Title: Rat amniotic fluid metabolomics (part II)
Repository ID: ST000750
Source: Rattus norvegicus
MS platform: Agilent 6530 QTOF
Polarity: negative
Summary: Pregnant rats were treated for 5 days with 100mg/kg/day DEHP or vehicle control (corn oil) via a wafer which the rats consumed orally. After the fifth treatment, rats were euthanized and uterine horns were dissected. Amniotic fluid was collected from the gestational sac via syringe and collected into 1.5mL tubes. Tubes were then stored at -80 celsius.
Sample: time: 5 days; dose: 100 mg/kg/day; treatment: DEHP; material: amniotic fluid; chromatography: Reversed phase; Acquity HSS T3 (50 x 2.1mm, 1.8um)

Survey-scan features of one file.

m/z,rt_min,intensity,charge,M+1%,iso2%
947.610,22.27,5.2e3,1,41,17
566.346,22.28,2.3e4,1,31,8
590.345,22.29,1.2e4,-,-,-
478.293,22.29,7.8e3,1,29,-
614.346,22.33,7.0e3,1,33,-
526.293,22.34,1.5e4,1,29,-
590.346,22.37,1.9e4,1,34,9
415.249,22.38,1.0e4,1,25,6
566.348,22.38,2.0e5,1,29,5
556.318,22.38,2.5e4,1,33,38
634.334,22.38,1.5e4,1,32,7
696.305,22.38,5.1e3,1,38,11
478.294,22.39,3.7e4,1,27,5
271.228,22.43,6.5e4,1,17,-
339.216,22.43,5.9e3,1,19,-
227.202,22.44,1.2e5,1,15,1
295.189,22.44,1.9e4,1,18,-
327.127,22.44,1.6e4,1,36,-
273.208,22.44,1.2e4,1,16,-
357.157,22.44,1.0e4,1,19,-
573.492,22.44,7.2e3,1,37,21
356.130,22.44,6.9e3,-,-,-
346.101,22.44,6.4e3,-,-,-
559.476,22.44,6.2e3,1,34,22
375.133,22.44,5.6e3,1,24,42
365.105,22.44,5.5e3,1,15,55
436.284,22.46,1.4e4,1,25,-
528.310,22.46,1.2e4,1,35,9
616.361,22.46,6.7e3,1,38,-
301.217,22.49,1.8e4,1,20,-
327.255,22.51,1.6e4,1,23,4
277.217,22.51,1.0e4,1,20,-
526.351,22.51,9.2e3,1,27,-
429.264,22.55,1.2e4,1,32,8
462.299,22.55,7.8e3,1,32,-
568.362,22.56,1.7e4,1,30,8
480.309,22.56,5.4e3,-,-,-
253.217,22.57,2.9e4,1,19,-
241.217,22.60,2.0e4,1,16,-
552.366,22.60,5.3e3,1,29,-
568.363,22.65,1.2e5,1,31,6
480.310,22.65,3.7e4,1,27,5
558.334,22.65,1.9e4,1,30,37
636.351,22.65,1.1e4,1,28,7
850.598,22.67,1.7e4,1,57,17
673.524,22.67,8.7e3,1,56,19
475.165,22.67,8.5e3,-,-,-
465.137,22.67,7.5e3,-,-,-
456.161,22.67,6.5e3,-,-,-
500.187,22.67,6.4e3,-,-,-
782.423,22.67,5.9e3,-,-,-
327.234,22.68,9.7e5,1,22,3
363.210,22.68,5.8e4,1,22,33
395.221,22.68,4.7e4,1,25,5
677.456,22.68,2.1e4,1,47,14
385.192,22.68,1.9e4,1,22,31
427.159,22.68,1.9e4,1,43,15
659.508,22.68,1.8e4,1,49,33
457.183,22.68,1.2e4,1,27,-
463.208,22.68,6.4e3,-,-,-
525.179,22.68,5.8e3,1,30,8
481.169,22.68,5.4e3,1,34,-
446.134,22.68,5.4e3,-,-,-
653.456,22.68,1.2e4,1,48,-
303.234,22.69,3.8e5,1,21,3
371.222,22.69,2.2e4,-,-,-
339.209,22.69,1.6e4,1,19,32
635.508,22.69,9.4e3,1,49,33
403.159,22.69,9.0e3,1,35,14
361.192,22.69,7.5e3,1,23,-
649.523,22.70,7.3e3,1,44,-
279.233,22.71,9.9e4,1,19,2
347.220,22.71,7.5e3,1,22,-
379.157,22.71,6.0e3,1,36,-
625.523,22.71,6.0e3,1,57,-
611.507,22.71,5.5e3,1,40,30
367.250,22.73,3.2e4,1,27,-
242.943,22.75,4.9e3,-,-,-
377.273,22.77,8.2e4,1,25,-
367.244,22.77,2.6e4,-,-,-
369.241,22.77,1.4e4,-,-,-
464.315,22.78,6.1e3,-,-,-
379.271,22.80,1.4e4,1,26,-
587.508,22.82,1.2e4,1,42,33
613.398,22.82,7.4e3,1,43,-
453.178,22.82,7.2e3,1,25,-
587.506,22.83,1.1e4,1,47,37
255.233,22.83,3.5e5,1,16,2
311.169,22.83,5.5e4,1,21,-
355.158,22.83,5.2e4,1,35,9
323.220,22.83,4.0e4,1,19,-
374.132,22.83,4.0e4,-,-,-
594.395,22.83,2.4e4,-,-,-
301.238,22.83,2.1e4,1,20,-
533.455,22.83,1.9e4,1,32,9
313.189,22.83,1.3e4,1,19,30
391.207,22.83,1.1e4,-,-,-
134.894,22.83,1.0e4,-,-,-
663.412,22.83,7.9e3,1,38,14
638.421,22.83,7.9e3,1,49,20
400.157,22.83,6.9e3,-,-,-
873.645,22.83,6.6e3,1,53,18
805.661,22.83,6.5e3,1,54,-
610.390,22.83,5.4e3,1,59,24
823.632,22.83,5.2e3,1,50,57
669.429,22.83,5.0e3,-,-,-
595.421,22.84,1.7e4,1,39,13
385.190,22.84,1.6e4,1,23,-
384.161,22.84,8.2e3,-,-,-
365.228,22.84,8.0e3,1,24,-
329.249,22.85,6.1e4,1,24,4
603.371,22.85,5.8e3,1,34,-
383.106,22.85,5.6e3,-,-,-
428.187,22.86,7.5e3,-,-,-
601.522,22.87,3.0e4,1,44,14
403.164,22.87,1.1e4,1,22,48
393.135,22.87,9.5e3,1,21,70
391.289,22.88,1.1e5,1,26,9
305.249,22.88,3.7e4,1,22,3
382.262,22.88,1.4e4,-,-,-
384.259,22.89,5.4e3,-,-,-
281.249,22.91,2.9e5,1,19,3
627.538,22.91,2.5e4,1,42,17
349.236,22.91,2.1e4,1,23,-
355.264,22.91,1.3e4,1,27,-
327.253,22.91,1.0e4,1,19,-
419.151,22.91,9.4e3,1,19,61
411.203,22.91,9.1e3,1,24,-
381.174,22.91,8.6e3,1,42,-
429.180,22.91,8.5e3,1,29,45
339.207,22.91,7.5e3,-,-,-
454.201,22.91,6.2e3,1,42,15
479.194,22.91,5.9e3,-,-,-
317.225,22.91,4.9e3,-,-,-
381.260,22.93,5.1e4,-,-,-
383.257,22.93,1.9e4,-,-,-
331.264,22.94,1.1e5,1,24,3
269.248,22.95,3.0e4,1,22,-
399.249,22.95,8.3e3,-,-,-
307.264,23.02,1.2e4,1,22,-
357.280,23.07,2.6e4,1,27,4
333.279,23.14,8.6e3,1,24,-
383.190,23.18,4.0e4,1,36,10
351.252,23.18,3.3e4,1,20,3
402.164,23.18,2.4e4,-,-,-
413.219,23.18,1.7e4,1,24,7
651.482,23.18,1.5e4,1,32,8
650.460,23.18,1.3e4,-,-,-
589.518,23.18,1.2e4,1,42,9
419.239,23.18,9.7e3,1,20,-
412.192,23.18,8.9e3,-,-,-
403.176,23.18,8.2e3,-,-,-
319.241,23.18,7.9e3,1,23,39
404.164,23.18,7.8e3,-,-,-
411.139,23.18,7.6e3,-,-,-
657.505,23.18,6.8e3,1,43,-
719.476,23.18,6.4e3,1,47,16
428.188,23.18,5.5e3,1,46,-
283.265,23.18,3.9e5,1,19,2
329.269,23.18,1.7e4,1,21,4
341.223,23.18,1.1e4,1,24,33
694.485,23.18,9.6e3,1,54,21
481.210,23.18,8.6e3,1,27,-
669.461,23.18,7.2e3,1,52,60
413.135,23.18,6.8e3,-,-,-
659.434,23.18,6.3e3,1,47,84
431.195,23.19,1.2e4,1,25,44
456.219,23.19,1.0e4,1,36,10
423.165,23.19,8.4e3,1,27,30
283.109,23.22,5.6e3,-,-,-
309.279,23.24,8.9e3,1,21,-
372.303,23.24,6.6e3,1,23,44
359.295,23.25,2.1e4,1,30,4
311.293,23.26,6.2e3,1,26,-
311.294,23.59,8.8e3,1,27,-
719.534,23.60,5.0e3,1,45,15
745.550,23.70,1.5e4,1,49,12
446.376,23.82,7.8e3,1,26,6
734.534,23.88,1.9e4,1,44,42
744.564,23.88,1.5e4,1,46,14
830.510,23.88,8.6e3,1,57,23
747.567,24.03,1.2e5,1,42,11
737.537,24.03,1.9e4,1,46,38
815.553,24.03,1.8e4,1,47,13
877.523,24.03,7.9e3,1,48,17
883.540,24.03,6.0e3,1,46,-
491.359,24.03,5.6e3,1,35,18
192.928,24.03,5.1e3,-,-,-
146.924,24.04,6.3e3,-,-,-
422.230,24.04,7.6e3,-,-,-
746.577,24.04,5.4e3,-,-,-
736.549,24.04,4.9e3,-,-,-
750.530,24.11,2.5e4,1,45,12
773.581,24.16,5.2e3,1,51,19
776.547,24.22,3.2e4,1,45,12
766.518,24.23,5.1e3,1,42,41
844.535,24.23,5.1e3,1,49,-
749.584,24.24,2.0e4,1,50,-
850.562,24.28,9.1e3,1,53,16
826.561,24.34,5.9e4,1,48,14
217.952,24.34,1.6e4,-,-,-
255.233,24.34,1.1e4,-,-,-
894.547,24.34,1.1e4,1,57,18
816.532,24.34,7.7e3,1,50,46
772.595,24.37,8.2e3,1,48,14
762.567,24.37,7.6e3,1,44,71
572.483,24.38,4.4e4,1,40,40
582.512,24.38,2.4e4,1,39,7
870.548,24.39,5.8e3,1,55,19
802.562,24.40,2.9e4,1,48,14
852.577,24.47,1.2e4,1,51,18
205.840,24.47,5.3e3,-,-,-
134.887,24.49,5.4e3,-,-,-
746.513,24.53,1.7e4,1,50,16
509.377,24.53,6.4e3,1,37,41
843.584,24.59,5.7e3,1,49,15
775.599,24.59,1.9e4,1,47,13
765.573,24.60,7.3e3,1,59,43
584.527,24.60,5.5e3,1,44,-
130.944,24.61,1.4e5,1,13,-
421.227,24.61,5.3e4,1,22,8
325.185,24.61,4.9e4,1,21,7
485.273,24.61,2.2e4,-,-,-
514.276,24.61,1.9e4,1,44,14
574.498,24.61,1.6e4,1,37,40
486.278,24.61,1.5e4,1,31,8
504.248,24.61,8.7e3,1,44,43
896.567,24.61,8.5e3,1,59,73
530.270,24.61,8.5e3,1,43,20
722.515,24.61,8.0e3,1,47,15
552.268,24.61,5.6e3,1,42,-
160.842,24.61,5.6e3,-,-,-
764.581,24.61,5.5e3,-,-,-
556.219,24.62,2.0e4,1,34,68
162.839,24.63,5.4e3,-,-,-
134.894,24.64,1.6e4,-,-,-
546.191,24.64,1.4e4,1,33,102
772.529,24.67,7.0e3,1,44,14
778.562,24.69,3.9e4,1,42,12
846.549,24.69,9.2e3,1,52,16
768.532,24.69,5.4e3,1,48,40
748.530,24.74,7.0e3,1,50,15
255.233,24.79,1.0e4,-,-,-
367.358,24.81,6.9e3,1,28,-
804.577,24.82,6.5e4,1,46,14
872.563,24.82,1.3e4,1,47,16
794.547,24.82,8.9e3,1,48,45
217.952,24.83,1.4e4,1,19,-
934.535,24.83,5.0e3,1,47,23
283.264,24.84,6.3e3,-,-,-
878.598,24.90,4.9e3,1,56,20
766.539,24.99,7.3e3,1,56,14
129.936,24.99,5.6e3,-,-,-
854.592,25.00,5.2e4,1,52,16
922.579,25.00,1.2e4,1,53,20
173.926,25.00,6.1e3,-,-,-
844.562,25.01,7.5e3,1,47,51
600.513,25.06,1.1e4,1,39,42
610.542,25.06,5.1e3,1,46,12
830.592,25.07,2.6e4,1,49,15
898.579,25.07,5.7e3,1,53,19
700.527,25.15,5.0e3,1,46,11
774.544,25.23,1.2e4,1,55,16
790.597,25.32,5.7e3,1,52,25
803.627,25.34,5.9e3,1,53,21
750.544,25.36,5.4e3,1,46,17
806.593,25.44,8.5e3,1,46,17
832.608,25.64,1.2e4,1,54,19
173.929,25.70,5.0e3,-,-,-
855.660,25.71,1.2e4,1,55,19
200.858,26.26,6.1e3,-,-,-
831.662,26.36,1.0e4,1,52,16
857.677,26.47,2.0e4,-,-,-
173.928,26.47,4.9e3,-,-,-
858.679,26.50,1.1e4,1,30,9
339.200,26.65,7.4e3,-,-,-
982.990,26.87,1.4e4,1,22,-
955.972,26.88,1.3e4,1,22,37
102.938,27.00,5.0e3,-,-,-
778.566,27.54,6.2e3,1,58,24
982.991,27.67,1.1e4,1,19,-
859.691,27.80,8.1e3,1,54,17
119.037,28.97,1.1e4,1,9,-
982.990,29.12,9.1e3,1,19,-
119.036,29.13,1.2e4,-,-,-
119.037,29.19,1.6e4,-,-,-
218.961,29.19,7.6e3,-,-,-
780.582,29.25,6.7e3,1,59,23
982.990,29.26,9.6e3,1,17,6
955.972,29.26,5.9e4,1,19,34
966.001,29.26,4.2e4,1,21,4
119.036,29.26,1.7e4,1,7,-
218.961,29.26,6.5e3,-,-,-
